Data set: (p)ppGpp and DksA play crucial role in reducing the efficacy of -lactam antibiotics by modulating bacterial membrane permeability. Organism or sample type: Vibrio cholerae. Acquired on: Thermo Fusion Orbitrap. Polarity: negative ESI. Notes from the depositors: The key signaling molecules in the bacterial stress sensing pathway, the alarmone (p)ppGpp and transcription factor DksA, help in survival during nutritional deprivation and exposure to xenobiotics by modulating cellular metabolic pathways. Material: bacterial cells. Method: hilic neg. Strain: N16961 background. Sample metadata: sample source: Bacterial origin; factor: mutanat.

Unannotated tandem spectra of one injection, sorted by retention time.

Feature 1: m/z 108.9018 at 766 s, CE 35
m/e | Abundance (%)
----- | -----
55.7184 | 100
66.8963 | 97
82.5109 | 86
97.7544 | 100
105.6103 | 92

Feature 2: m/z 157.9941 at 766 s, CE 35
m/e | Abundance (%)
----- | -----
59.0135 | 100
60.0169 | 30
105.0028 | 2

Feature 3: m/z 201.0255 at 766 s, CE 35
m/e | Abundance (%)
----- | -----
52.9079 | 13
59.0135 | 100
79.9717 | 13
98.9041 | 14
114.0743 | 13

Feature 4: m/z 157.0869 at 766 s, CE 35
m/e | Abundance (%)
----- | -----
59.0135 | 100

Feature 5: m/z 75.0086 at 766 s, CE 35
m/e | Abundance (%)
----- | -----
55.4680 | 30
72.4379 | 29
75.0082 | 100

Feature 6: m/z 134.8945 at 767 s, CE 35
m/e | Abundance (%)
----- | -----
59.0134 | 100
83.0710 | 34
99.9252 | 54
134.8941 | 54

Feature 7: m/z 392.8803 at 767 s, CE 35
m/e | Abundance (%)
----- | -----
59.0135 | 100
82.9949 | 19
135.9577 | 20
149.9736 | 23
149.9800 | 25
149.9982 | 32
150.0045 | 33
156.9904 | 21
286.8383 | 21

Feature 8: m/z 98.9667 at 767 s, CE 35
m/e | Abundance (%)
----- | -----
56.8232 | 25
59.0134 | 42
60.0759 | 23
60.9927 | 100
75.6219 | 25

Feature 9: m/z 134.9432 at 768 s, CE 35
m/e | Abundance (%)
----- | -----
51.1585 | 40
53.3052 | 33
59.0134 | 100
69.3129 | 35
81.6541 | 38
84.1341 | 40
88.5905 | 35
88.5937 | 37
102.5075 | 38
121.9395 | 34
131.4328 | 39

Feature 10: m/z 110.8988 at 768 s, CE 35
m/e | Abundance (%)
----- | -----
65.0537 | 93
66.9904 | 93
72.9109 | 100

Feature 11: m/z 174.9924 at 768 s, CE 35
m/e | Abundance (%)
----- | -----
59.0134 | 100
96.0214 | 24
115.0825 | 28
115.1173 | 29

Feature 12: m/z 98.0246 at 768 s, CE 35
m/e | Abundance (%)
----- | -----
58.6654 | 93
59.3055 | 82
60.9928 | 92
65.0934 | 84
75.6567 | 100
78.9586 | 88
80.2648 | 92
82.8543 | 99

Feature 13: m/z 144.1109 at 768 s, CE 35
m/e | Abundance (%)
----- | -----
51.0008 | 72
59.0134 | 70
61.9879 | 100
66.0967 | 58
78.0647 | 62
114.0214 | 64

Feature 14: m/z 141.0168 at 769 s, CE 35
m/e | Abundance (%)
----- | -----
59.0135 | 100

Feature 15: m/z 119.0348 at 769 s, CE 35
m/e | Abundance (%)
----- | -----
59.0135 | 100

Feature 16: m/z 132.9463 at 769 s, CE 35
m/e | Abundance (%)
----- | -----
59.0135 | 100
78.0518 | 14
111.0532 | 13
115.0031 | 19

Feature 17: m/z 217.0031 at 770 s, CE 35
m/e | Abundance (%)
----- | -----
53.6916 | 5
59.0135 | 100
70.4361 | 5
83.4797 | 6
104.6614 | 5
138.4695 | 6
174.9923 | 28

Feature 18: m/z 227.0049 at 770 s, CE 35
m/e | Abundance (%)
----- | -----
59.0135 | 100
118.8891 | 5
148.9726 | 11
166.9833 | 23

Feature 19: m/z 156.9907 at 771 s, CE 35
m/e | Abundance (%)
----- | -----
59.0135 | 100

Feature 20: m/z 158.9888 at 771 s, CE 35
m/e | Abundance (%)
----- | -----
59.0135 | 100
60.0168 | 3
61.0176 | 4

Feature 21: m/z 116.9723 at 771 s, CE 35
m/e | Abundance (%)
----- | -----
53.0306 | 36
59.0133 | 100
100.9870 | 38
112.9515 | 28

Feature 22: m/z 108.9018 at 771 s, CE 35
m/e | Abundance (%)
----- | -----
50.0289 | 88
56.8345 | 100
57.6920 | 96
61.7368 | 79
71.5319 | 92
87.0985 | 93

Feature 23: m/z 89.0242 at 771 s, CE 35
m/e | Abundance (%)
----- | -----
53.3336 | 56
56.5292 | 64
57.8308 | 51
58.2125 | 59
62.5253 | 56
89.0241 | 100

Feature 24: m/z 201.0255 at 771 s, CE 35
m/e | Abundance (%)
----- | -----
59.0135 | 100
60.2791 | 13
69.6328 | 15
75.1793 | 14
106.1803 | 15
110.5931 | 17
140.2382 | 13
143.0378 | 15
152.1428 | 14
179.6311 | 15

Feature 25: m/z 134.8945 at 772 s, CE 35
m/e | Abundance (%)
----- | -----
59.0134 | 100
65.8907 | 33
105.8535 | 36
134.8941 | 98

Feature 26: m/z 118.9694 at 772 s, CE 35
m/e | Abundance (%)
----- | -----
59.0135 | 100

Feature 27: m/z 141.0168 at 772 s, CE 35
m/e | Abundance (%)
----- | -----
59.0135 | 100

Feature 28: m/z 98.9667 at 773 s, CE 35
m/e | Abundance (%)
----- | -----
59.0134 | 51
60.9926 | 100
69.9491 | 25

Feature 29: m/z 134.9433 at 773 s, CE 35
m/e | Abundance (%)
----- | -----
57.8985 | 69
59.0135 | 100

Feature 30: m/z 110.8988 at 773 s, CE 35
m/e | Abundance (%)
----- | -----
55.5158 | 67
81.7340 | 100
87.1691 | 73
89.5398 | 78
90.2243 | 75
98.0898 | 82
103.1133 | 86
103.7464 | 80

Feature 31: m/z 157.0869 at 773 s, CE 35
m/e | Abundance (%)
----- | -----
59.0135 | 100

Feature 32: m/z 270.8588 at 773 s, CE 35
m/e | Abundance (%)
----- | -----
50.3746 | 99
50.6047 | 85
51.2066 | 92
54.0861 | 98
56.4643 | 97
66.1334 | 96
72.6131 | 100
81.3606 | 99
84.8164 | 88
88.6067 | 92
102.7448 | 93
115.7261 | 91
147.0271 | 95
166.6102 | 98
213.2044 | 97

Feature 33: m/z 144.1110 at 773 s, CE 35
m/e | Abundance (%)
----- | -----
57.9308 | 87
61.9879 | 100
69.4089 | 87
72.5641 | 79
72.9736 | 87
73.7359 | 76
133.7792 | 82
134.7803 | 92

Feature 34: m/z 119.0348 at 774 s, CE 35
m/e | Abundance (%)
----- | -----
59.0135 | 100

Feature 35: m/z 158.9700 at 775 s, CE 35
m/e | Abundance (%)
----- | -----
59.0135 | 100
61.0176 | 6

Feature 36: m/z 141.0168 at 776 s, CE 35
m/e | Abundance (%)
----- | -----
59.0135 | 100

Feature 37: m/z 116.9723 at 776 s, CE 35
m/e | Abundance (%)
----- | -----
59.0134 | 100
71.0496 | 29
73.0291 | 31
75.0083 | 51
76.0088 | 33
84.1115 | 33
99.9254 | 33

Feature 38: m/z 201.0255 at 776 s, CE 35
m/e | Abundance (%)
----- | -----
59.0135 | 100
69.0570 | 13
102.1181 | 14
102.8671 | 14
165.9714 | 14

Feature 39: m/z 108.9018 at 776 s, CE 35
m/e | Abundance (%)
----- | -----
50.5839 | 92
53.5222 | 100
55.7342 | 66
56.3030 | 91
59.4377 | 78
60.0149 | 83
67.7580 | 72
69.6190 | 82
87.5635 | 88
94.2450 | 87
104.8959 | 90

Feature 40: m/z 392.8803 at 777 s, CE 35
m/e | Abundance (%)
----- | -----
59.0134 | 100
74.9882 | 23
116.0667 | 24
156.9906 | 40

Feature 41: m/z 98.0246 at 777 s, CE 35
m/e | Abundance (%)
----- | -----
51.9590 | 83
53.4168 | 98
67.5893 | 96
68.3555 | 100
85.1351 | 90

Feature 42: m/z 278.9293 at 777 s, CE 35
m/e | Abundance (%)
----- | -----
58.9280 | 19
59.0136 | 100
59.0150 | 26
76.0185 | 15
83.0043 | 18
117.9105 | 19
228.0909 | 18

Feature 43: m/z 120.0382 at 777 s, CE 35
m/e | Abundance (%)
----- | -----
59.0135 | 100
60.0169 | 13

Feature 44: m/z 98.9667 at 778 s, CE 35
m/e | Abundance (%)
----- | -----
54.0517 | 25
59.0134 | 57
60.0086 | 26
60.9926 | 100
82.8992 | 25

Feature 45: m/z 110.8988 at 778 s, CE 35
m/e | Abundance (%)
----- | -----
53.6842 | 100
55.3138 | 85
67.3604 | 98
68.3026 | 93
74.4893 | 90
75.4856 | 91
78.3049 | 92
82.6287 | 99
97.5822 | 99

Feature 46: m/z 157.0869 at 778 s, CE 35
m/e | Abundance (%)
----- | -----
59.0135 | 100

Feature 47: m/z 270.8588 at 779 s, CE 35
m/e | Abundance (%)
----- | -----
55.1204 | 83
57.3257 | 76
62.7883 | 81
63.2526 | 92
71.9039 | 92
94.3773 | 92
112.5776 | 90
113.2890 | 81
129.3363 | 88
138.5335 | 81
144.1553 | 99
147.3588 | 78
159.9956 | 100
197.5281 | 84

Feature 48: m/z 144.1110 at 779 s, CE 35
m/e | Abundance (%)
----- | -----
55.9834 | 78
56.0141 | 65
59.0767 | 69
61.9879 | 100
137.9267 | 71

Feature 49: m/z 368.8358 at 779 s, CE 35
m/e | Abundance (%)
----- | -----
73.8740 | 68
99.9919 | 65
103.9969 | 69
116.0529 | 69
125.1315 | 57
132.9456 | 100
145.8912 | 72
223.0297 | 68
246.8250 | 71
281.7855 | 70
313.9919 | 72

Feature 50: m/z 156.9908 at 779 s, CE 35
m/e | Abundance (%)
----- | -----
59.0135 | 100

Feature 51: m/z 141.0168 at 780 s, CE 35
m/e | Abundance (%)
----- | -----
59.0135 | 100

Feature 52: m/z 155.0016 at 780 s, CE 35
m/e | Abundance (%)
----- | -----
59.0135 | 100

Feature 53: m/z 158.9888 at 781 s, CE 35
m/e | Abundance (%)
----- | -----
59.0135 | 100
60.0167 | 5
61.0176 | 7

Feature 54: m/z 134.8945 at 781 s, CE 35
m/e | Abundance (%)
----- | -----
56.9881 | 32
59.0134 | 100
65.0138 | 47
107.0496 | 34
119.1442 | 30
134.8940 | 78

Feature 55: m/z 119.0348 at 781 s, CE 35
m/e | Abundance (%)
----- | -----
59.0135 | 100

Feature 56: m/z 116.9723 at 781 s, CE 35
m/e | Abundance (%)
----- | -----
59.0133 | 100
76.9935 | 33
92.0548 | 36
97.9678 | 32

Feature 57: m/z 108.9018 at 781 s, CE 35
m/e | Abundance (%)
----- | -----
55.3209 | 75
62.4845 | 85
71.2741 | 85
72.0152 | 100
74.6229 | 85
77.1019 | 98
105.9535 | 90

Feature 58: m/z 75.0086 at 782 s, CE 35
m/e | Abundance (%)
----- | -----
50.2042 | 100
57.9516 | 85
57.9630 | 77
57.9730 | 92
59.3981 | 77
71.8174 | 78
75.0083 | 97

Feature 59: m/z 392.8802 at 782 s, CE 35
m/e | Abundance (%)
----- | -----
59.0135 | 100
153.2027 | 17
156.9903 | 25
178.1629 | 17
349.2120 | 21

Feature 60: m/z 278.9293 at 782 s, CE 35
m/e | Abundance (%)
----- | -----
59.0135 | 100
92.0603 | 15
115.1495 | 15
132.0130 | 17
141.0162 | 17
144.9845 | 15
145.9830 | 17
231.9154 | 16
275.2718 | 16

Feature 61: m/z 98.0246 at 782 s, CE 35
m/e | Abundance (%)
----- | -----
50.1226 | 100
55.5680 | 87
58.7346 | 85
58.7857 | 89
64.0828 | 95
65.7210 | 98
76.0918 | 97
82.3663 | 86
90.7177 | 86

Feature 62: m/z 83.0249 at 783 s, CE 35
m/e | Abundance (%)
----- | -----
56.4140 | 87
83.0246 | 100

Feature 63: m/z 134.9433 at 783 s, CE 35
m/e | Abundance (%)
----- | -----
59.0133 | 100
92.0249 | 43
